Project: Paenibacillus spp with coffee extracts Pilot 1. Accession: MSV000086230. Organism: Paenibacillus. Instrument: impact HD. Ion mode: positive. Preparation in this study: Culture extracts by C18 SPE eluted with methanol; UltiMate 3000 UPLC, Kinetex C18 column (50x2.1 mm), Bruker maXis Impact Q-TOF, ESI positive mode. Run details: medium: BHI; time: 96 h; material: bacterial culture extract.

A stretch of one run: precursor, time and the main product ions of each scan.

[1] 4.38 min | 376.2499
m/e	Int.
125.038	3.91
126.022	3.59
191.094	1.52
208.122	6.89
209.106	23.14
210.107	2.98
218.107	10.61
219.092	2.80
260.135	0.80
274.176	1.93
275.159	14.17
276.163	2.51
292.187	33.13
293.173	18.14
294.176	2.36
302.172	37.60
303.176	6.74
343.214	1.23
358.237	3.55
376.250	100.00

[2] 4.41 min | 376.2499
m/e	Int.
125.038	3.25
126.022	4.02
191.093	1.84
208.123	6.26
209.106	22.18
210.090	2.34
210.106	2.45
218.107	10.72
219.093	2.47
260.133	0.95
274.173	1.55
275.159	12.62
276.161	1.67
292.187	35.84
292.970	0.92
293.172	19.70
294.175	2.49
302.173	36.33
303.176	6.65
343.213	1.45
358.237	3.81
376.250	100.00

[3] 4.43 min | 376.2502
m/e	Int.
125.037	3.56
126.022	4.69
191.094	1.71
208.122	8.65
209.105	28.86
210.092	2.06
210.110	2.52
216.928	1.60
218.108	11.35
219.097	4.07
251.062	1.45
274.174	1.69
275.158	15.86
276.160	2.54
292.187	35.40
292.972	1.32
293.172	19.59
294.174	2.74
302.172	42.92
303.174	7.80
358.237	2.91
376.249	100.00

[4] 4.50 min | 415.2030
m/e	Int.
91.014	3.82
105.033	2.09
107.050	8.51
119.051	100.00
120.053	10.71
133.033	4.07
135.048	15.58

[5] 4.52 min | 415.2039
m/e	Int.
91.015	6.71
107.049	15.67
110.035	2.75
119.051	100.00
120.055	12.48
133.034	3.49
135.048	14.34

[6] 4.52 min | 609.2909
m/e	Int.
107.048	7.90
119.051	58.35
120.054	7.10
129.021	2.38
129.070	2.57
134.036	2.83
135.048	28.59
136.050	4.14
138.035	5.72
147.035	5.11
195.063	100.00
196.065	16.03
281.123	6.81
300.895	2.35
340.928	2.15
415.201	2.60
437.185	13.17
438.191	5.49

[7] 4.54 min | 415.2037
m/e	Int.
91.014	3.94
103.018	2.27
104.954	2.29
107.049	10.15
110.035	2.39
119.051	100.00
120.054	9.36
135.049	17.19
136.049	3.28
210.197	3.25
299.217	2.82

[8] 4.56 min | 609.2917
m/e	Int.
116.038	4.44
119.051	64.50
120.054	3.85
129.070	4.90
135.049	22.94
136.052	5.26
138.035	8.52
182.924	5.84
195.064	100.00
196.067	8.23
281.115	5.08
318.925	3.85
437.188	22.83
438.190	4.44
606.331	4.20

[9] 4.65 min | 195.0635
m/e	Int.
69.001	2.05
83.019	7.84
98.020	2.73
109.004	4.50
110.035	28.47
123.009	17.11
124.078	2.09
132.926	2.86
138.035	100.00
139.037	4.00
150.938	2.08
154.046	3.34
195.062	21.11

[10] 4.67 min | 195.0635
m/e	Int.
70.022	2.48
83.019	8.25
98.022	4.95
109.003	7.29
110.035	29.54
111.019	3.33
123.009	20.46
124.013	2.41
124.078	2.72
132.928	2.81
138.035	100.00
139.037	4.50
150.938	2.81
154.046	6.35
195.063	27.17

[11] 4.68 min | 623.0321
m/e	Int.
269.919	4.24
287.933	4.42
289.928	6.16
290.913	4.55
331.942	10.23
349.953	4.55
351.950	7.30
352.934	4.36
353.944	4.70
373.955	5.65
393.962	20.26
413.969	17.21
415.964	13.56
455.981	17.39
457.978	6.91
475.989	23.26
477.985	36.84
478.982	4.23
540.003	100.00
541.006	7.83
558.014	30.30
623.031	83.69

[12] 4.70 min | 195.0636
m/e	Int.
70.020	2.08
83.019	7.44
98.021	2.51
109.003	3.84
110.035	31.23
123.008	19.37
132.925	2.75
138.035	100.00
139.036	8.46
154.045	4.06
195.063	21.30

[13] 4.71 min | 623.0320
m/e	Int.
269.920	5.12
287.931	4.75
289.929	7.07
290.910	4.56
311.935	4.42
329.944	5.00
331.941	11.39
351.950	11.03
353.944	5.91
373.957	4.57
393.962	24.84
395.958	4.56
413.969	16.14
415.965	14.85
455.981	21.88
457.982	6.29
475.988	21.76
477.984	39.44
540.003	100.00
541.006	10.73
558.015	34.14
623.031	94.83

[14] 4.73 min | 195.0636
m/e	Int.
70.021	4.47
83.019	5.60
98.021	5.15
109.004	5.79
110.036	33.72
111.018	2.59
111.037	2.18
123.009	25.34
132.926	4.68
138.035	100.00
139.038	7.93
150.939	2.98
154.045	4.16
195.064	23.27

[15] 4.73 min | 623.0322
m/e	Int.
125.959	5.35
269.918	5.19
287.932	5.42
289.927	8.73
291.924	4.72
331.940	12.96
333.938	6.20
351.949	10.42
353.943	6.40
373.953	4.79
393.962	27.93
395.958	4.75
413.968	14.50
415.966	14.48
455.981	22.07
457.977	7.29
475.989	22.82
477.985	39.02
540.004	100.00
541.005	9.93
558.014	36.43
623.032	97.61

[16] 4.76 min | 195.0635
m/e	Int.
70.021	4.02
83.019	4.91
98.022	3.87
109.004	4.36
110.035	23.25
123.009	17.57
124.077	2.80
132.926	2.92
138.035	100.00
139.037	7.69
154.047	3.97
195.064	29.49

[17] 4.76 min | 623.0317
m/e	Int.
269.922	3.98
287.931	3.60
289.927	7.15
290.911	4.59
291.924	3.85
311.934	3.87
329.948	5.05
331.941	10.23
349.953	3.41
351.949	8.79
353.945	4.29
393.961	23.09
413.969	13.88
415.965	13.32
455.982	18.89
457.976	5.48
475.989	20.20
477.984	34.49
540.003	100.00
541.005	8.53
558.014	30.66
623.031	89.93

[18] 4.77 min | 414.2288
m/e	Int.
110.035	8.00
119.052	4.31
133.032	4.53
176.039	4.14
182.926	9.01
329.162	4.14
396.218	43.82
397.222	8.90
414.229	100.00

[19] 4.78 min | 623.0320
m/e	Int.
125.959	4.65
269.920	5.07
274.916	4.51
289.928	8.15
291.924	4.83
329.946	5.23
331.942	14.53
351.950	10.91
353.944	5.24
373.955	4.53
393.962	28.14
395.958	4.33
413.970	18.59
415.965	14.24
455.982	20.13
457.980	6.72
475.989	24.86
477.984	37.61
540.003	100.00
541.008	11.39
558.015	36.22
623.032	85.86

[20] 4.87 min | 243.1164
m/e	Int.
70.020	8.85
98.023	7.56
98.937	100.00
99.943	6.60
100.934	3.32
102.929	3.69
116.952	42.26
120.046	8.52
124.054	3.84
134.965	22.50
139.969	3.95
152.980	2.77
154.043	10.18
176.980	4.35
243.116	4.61

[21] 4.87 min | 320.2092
m/e	Int.
98.936	6.60
103.017	6.10
104.953	4.10
107.013	3.88
120.047	100.00
121.049	10.71
131.015	3.66
166.058	14.53

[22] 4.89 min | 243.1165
m/e	Int.
71.908	3.23
98.022	5.51
98.937	100.00
102.929	4.42
110.031	3.66
116.952	45.97
120.046	16.36
124.053	3.66
134.965	22.50
154.043	12.84
157.982	3.99
172.089	3.57
176.984	3.19
243.113	4.61

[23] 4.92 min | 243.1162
m/e	Int.
84.039	4.60
98.021	7.68
98.937	100.00
116.950	36.96
120.047	18.04
124.055	3.44
130.034	3.28
134.965	18.76
152.977	4.40
154.044	11.65

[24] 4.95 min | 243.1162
m/e	Int.
70.025	8.87
98.021	3.67
98.937	100.00
102.929	6.20
116.951	47.61
120.045	7.48
124.053	4.48
132.049	5.24
134.965	24.83
152.978	13.06
153.037	4.81
154.045	17.77
243.119	4.86

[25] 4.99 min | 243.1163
m/e	Int.
98.937	100.00
116.951	40.58
120.047	7.87
124.054	4.66
134.965	16.77
152.975	5.55
154.045	17.38
157.982	3.49

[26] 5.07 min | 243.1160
m/e	Int.
70.019	4.65
98.937	100.00
116.951	39.87
120.048	19.70
124.055	6.70
134.966	25.78
152.980	12.66
154.043	11.83
175.994	6.02

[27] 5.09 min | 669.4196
m/e	Int.
128.922	7.01
188.945	6.19
195.061	9.62
228.964	10.82
306.925	5.00
424.911	5.82
519.260	7.60
669.421	100.00

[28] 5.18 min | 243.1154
m/e	Int.
98.938	100.00
102.931	6.35
116.951	44.65
120.046	27.64
124.051	4.83
134.966	15.08
154.046	9.23
172.084	5.92

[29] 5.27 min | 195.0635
m/e	Int.
83.019	12.93
98.023	2.80
109.004	6.26
110.035	29.27
123.008	16.99
124.078	2.17
138.035	100.00
139.038	4.63
154.045	4.71
195.063	23.55

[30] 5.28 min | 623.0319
m/e	Int.
269.919	5.64
287.932	5.59
289.928	8.50
290.911	4.78
291.924	4.90
329.947	4.78
331.942	13.88
333.936	5.03
349.953	4.80
351.949	9.60
393.962	27.14
395.957	5.33
413.969	19.11
415.964	13.12
455.982	21.44
457.977	6.88
475.989	30.05
477.985	44.62
540.004	100.00
541.005	8.95
558.014	33.72
623.031	94.17

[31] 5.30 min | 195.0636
m/e	Int.
69.001	2.31
70.020	4.11
83.019	10.03
98.022	3.82
109.003	3.56
110.035	31.47
123.009	19.85
124.077	2.52
138.035	100.00
139.037	4.40
150.941	3.19
154.047	4.19
195.064	21.15

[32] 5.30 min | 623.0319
m/e	Int.
269.921	4.77
287.931	5.90
289.928	10.67
290.914	5.15
291.923	5.03
329.947	5.41
331.941	12.64
333.937	4.51
351.949	10.03
373.954	6.12
393.962	26.28
395.960	4.69
413.967	15.70
415.964	14.82
455.981	21.17
457.978	6.62
475.988	24.11
477.985	41.79
540.003	100.00
541.006	11.84
558.013	36.80
623.031	90.59

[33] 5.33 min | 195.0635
m/e	Int.
69.000	3.03
70.021	2.89
83.019	8.59
98.022	5.58
109.003	8.67
110.035	32.50
123.008	21.04
124.078	3.34
136.018	2.34
138.035	100.00
139.039	6.03
154.044	5.78
195.064	24.13

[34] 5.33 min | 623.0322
m/e	Int.
125.958	4.11
269.921	4.41
287.932	5.77
289.928	6.96
290.914	4.46
291.924	4.36
329.945	4.02
331.941	11.68
351.950	7.73
353.947	4.64
393.961	25.22
395.960	4.72
413.968	14.70
415.965	13.00
455.981	20.45
457.978	7.61
475.989	23.43
477.985	35.29
540.003	100.00
541.006	9.12
558.015	30.45
623.032	87.54

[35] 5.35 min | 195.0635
m/e	Int.
69.001	2.55
70.021	4.29
81.004	4.42
83.019	7.90
98.022	5.78
108.020	3.23
109.003	6.90
110.036	29.59
123.008	22.50
138.035	100.00
139.038	7.09
154.045	2.62
195.063	23.58

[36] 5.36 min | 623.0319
m/e	Int.
267.923	4.13
269.919	3.90
289.928	6.17
290.913	5.87
329.946	5.35
331.941	14.26
333.937	4.19
351.950	9.34
352.934	4.97
353.944	5.95
373.953	4.46
393.962	24.10
413.968	17.83
415.964	11.88
455.982	18.39
457.976	5.78
475.988	25.49
477.984	36.16
540.003	100.00
541.007	9.80
558.015	33.20
623.032	95.25

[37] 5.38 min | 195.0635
m/e	Int.
69.001	2.34
70.022	2.57
83.019	7.85
98.022	3.70
109.003	6.95
110.035	31.64
111.020	2.28
123.009	18.64
124.078	2.91
138.035	100.00
139.038	9.12
154.043	5.30
195.063	26.64

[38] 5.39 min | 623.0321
m/e	Int.
125.958	4.53
289.929	8.17
290.913	4.68
291.922	5.00
329.944	5.56
331.941	13.85
351.948	7.34
353.942	5.29
373.954	4.69
393.962	23.44
395.957	5.15
413.969	13.68
415.965	13.40
455.981	21.18
457.978	8.46
475.987	22.76
477.984	39.72
478.981	5.02
540.003	100.00
541.008	11.42
558.014	30.71
623.032	93.51

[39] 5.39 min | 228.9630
m/e	Int.
64.934	100.00
88.036	37.51
102.053	74.51
116.072	45.67
134.966	37.02
181.072	59.16
205.966	36.07
227.107	34.14

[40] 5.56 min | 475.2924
m/e	Int.
104.956	7.39
128.920	4.49
147.086	3.81
172.956	2.56
176.042	2.15
186.968	4.02
251.029	100.00
252.032	9.23
269.046	3.46
307.095	95.21
308.100	14.28
323.153	2.06
363.162	73.44
364.164	10.29
365.171	2.87
381.170	2.62
419.227	4.15
473.343	11.60

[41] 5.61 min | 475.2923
m/e	Int.
147.087	2.14
228.962	2.20
251.028	100.00
252.031	11.19
269.044	3.00
307.095	88.77
308.099	14.39
309.100	2.17
363.162	70.80
364.165	18.95
365.163	2.30
419.232	3.27

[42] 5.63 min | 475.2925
m/e	Int.
104.956	2.91
251.028	100.00
252.031	12.55
307.095	77.78
308.099	13.02
363.161	65.82
364.165	14.21
419.228	2.73

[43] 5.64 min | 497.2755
m/e	Int.
104.956	4.10
128.918	2.57
186.971	6.96
385.141	4.47
441.208	35.18
442.215	15.33
443.221	2.81
497.275	100.00

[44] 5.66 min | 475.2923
m/e	Int.
104.955	3.09
186.970	2.46
251.028	100.00
252.032	16.39
307.096	83.50
308.098	13.77
363.161	68.51
364.164	13.48
419.228	4.84

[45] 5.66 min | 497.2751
m/e	Int.
104.955	12.27
128.921	2.86
182.926	3.68
186.970	17.68
268.982	3.21
441.211	21.68
442.212	9.41
497.273	100.00

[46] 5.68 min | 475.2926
m/e	Int.
104.956	6.18
172.952	2.87
186.970	4.43
251.029	100.00
252.033	13.40
253.034	2.25
269.039	3.99
307.094	79.00
308.098	16.56
363.161	64.11
364.166	14.82
365.165	2.87
419.225	4.02

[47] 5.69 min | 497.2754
m/e	Int.
104.955	19.70
128.921	6.09
172.951	3.79
182.926	4.76
186.969	15.10
195.062	3.38
268.982	6.60
385.142	4.20
441.209	19.40
442.216	7.53
497.274	100.00

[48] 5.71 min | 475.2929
m/e	Int.
104.955	10.39
128.919	2.26
172.953	2.59
228.964	3.55
251.028	100.00
252.033	22.52
269.040	4.20
307.095	81.35
308.097	16.64
363.161	64.79
364.165	13.93
365.171	2.59
419.229	2.88

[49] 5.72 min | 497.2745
m/e	Int.
104.955	17.99
166.979	3.79
186.970	21.73
268.978	4.79
441.214	28.98
442.216	5.47
497.277	100.00

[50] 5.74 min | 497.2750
m/e	Int.
104.955	15.48
166.980	4.67
186.970	14.28
264.936	3.19
268.979	4.90
385.145	3.62
441.211	27.29
442.215	8.53
497.273	100.00

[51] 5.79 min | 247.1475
m/e	Int.
83.018	5.62
103.018	5.25
107.022	5.03
120.046	20.48
124.053	100.00
125.058	12.21
148.055	28.69
154.045	11.98
165.086	15.01

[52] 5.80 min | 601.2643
m/e	Int.
128.920	2.67
186.966	3.69
188.943	5.41
214.948	3.14
228.963	12.90
519.257	100.00
520.259	33.33
521.270	6.40

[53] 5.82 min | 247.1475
m/e	Int.
83.019	5.66
98.021	5.77
104.954	5.54
107.024	11.43
120.047	11.60
124.053	100.00
125.053	4.27
148.057	22.46
149.060	6.01
154.044	9.47
165.086	3.81

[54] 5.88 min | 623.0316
m/e	Int.
228.964	8.25
269.920	4.35
287.932	4.50
289.926	6.97
291.923	5.93
331.940	11.54
351.949	10.36
353.944	4.87
373.954	5.77
393.961	24.04
395.958	5.02
413.966	13.83
415.964	14.75
455.980	26.14
457.978	7.28
475.989	24.91
477.985	38.53
478.982	4.87
540.003	100.00
541.006	8.29
558.013	33.75
623.031	98.95

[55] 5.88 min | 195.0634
m/e	Int.
69.000	7.29
70.022	4.10
83.020	9.55
98.021	9.01
109.004	5.74
110.036	28.74
123.009	25.49
138.035	100.00
139.040	4.79
154.044	6.11
195.064	28.69

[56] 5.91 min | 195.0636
m/e	Int.
70.022	3.62
83.018	8.78
98.022	9.77
109.003	5.33
110.036	21.85
113.916	2.82
123.010	16.65
124.078	2.86
138.035	100.00
139.036	7.31
154.046	11.24
195.065	16.41

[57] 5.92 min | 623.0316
m/e	Int.
228.963	9.64
287.932	4.06
289.929	6.03
290.912	3.98
291.924	3.87
329.947	5.24
331.940	11.66
349.954	3.86
351.948	7.07
353.943	6.71
393.963	23.70
413.970	15.23
415.965	11.88
455.983	22.74
457.978	5.21
475.988	20.80
477.985	36.11
540.003	100.00
541.007	11.52
558.014	31.17
559.015	3.75
623.033	95.69

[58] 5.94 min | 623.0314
m/e	Int.
228.962	8.77
269.921	5.27
287.933	7.42
289.928	11.26
290.914	5.67
331.941	12.66
351.952	10.41
352.936	5.48
353.945	6.51
373.950	4.77
393.961	27.35
395.959	4.57
413.969	16.69
415.965	13.13
455.983	21.74
457.980	7.86
475.988	27.70
477.984	47.10
540.002	100.00
541.008	9.96
558.013	38.13
623.033	92.10

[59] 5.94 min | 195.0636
m/e	Int.
70.021	7.31
83.020	3.12
98.023	5.85
109.003	5.33
110.035	33.33
111.020	3.68
111.037	6.13
123.009	23.24
124.080	4.62
138.035	100.00
139.039	3.52
154.043	3.75
195.064	16.41

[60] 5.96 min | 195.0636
m/e	Int.
72.896	3.67
83.019	7.04
98.020	4.43
109.003	3.01
110.035	30.44
123.009	18.07
138.035	100.00
139.038	5.94
154.043	5.25
169.107	2.87
195.064	21.30

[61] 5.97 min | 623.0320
m/e	Int.
228.963	9.16
269.920	4.55
287.932	6.64
289.928	7.79
291.923	4.54
309.938	5.63
331.940	13.10
351.947	11.16
352.935	4.86
353.943	4.82
373.953	4.97
393.963	18.72
413.968	16.58
415.965	10.46
455.981	19.52
457.977	8.11
475.987	22.24
477.984	36.04
540.003	100.00
541.007	10.36
558.013	31.12
623.032	86.49

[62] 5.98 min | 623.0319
m/e	Int.
228.961	7.41
269.922	7.05
287.931	5.08
289.928	7.97
290.911	6.44
291.924	5.42
311.933	4.82
331.942	14.75
351.950	7.76
373.955	5.41
393.962	27.20
395.960	5.27
413.971	14.69
415.965	14.86
455.982	23.48
457.977	7.25
475.989	23.21
477.984	39.24
540.003	100.00
541.008	10.32
558.015	37.42
623.032	90.48

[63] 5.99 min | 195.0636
m/e	Int.
69.001	5.68
70.021	4.04
83.020	7.97
98.022	9.64
109.004	5.11
110.035	37.45
123.008	17.44
132.924	2.70
138.035	100.00
139.035	3.31
154.044	2.74
195.064	21.94
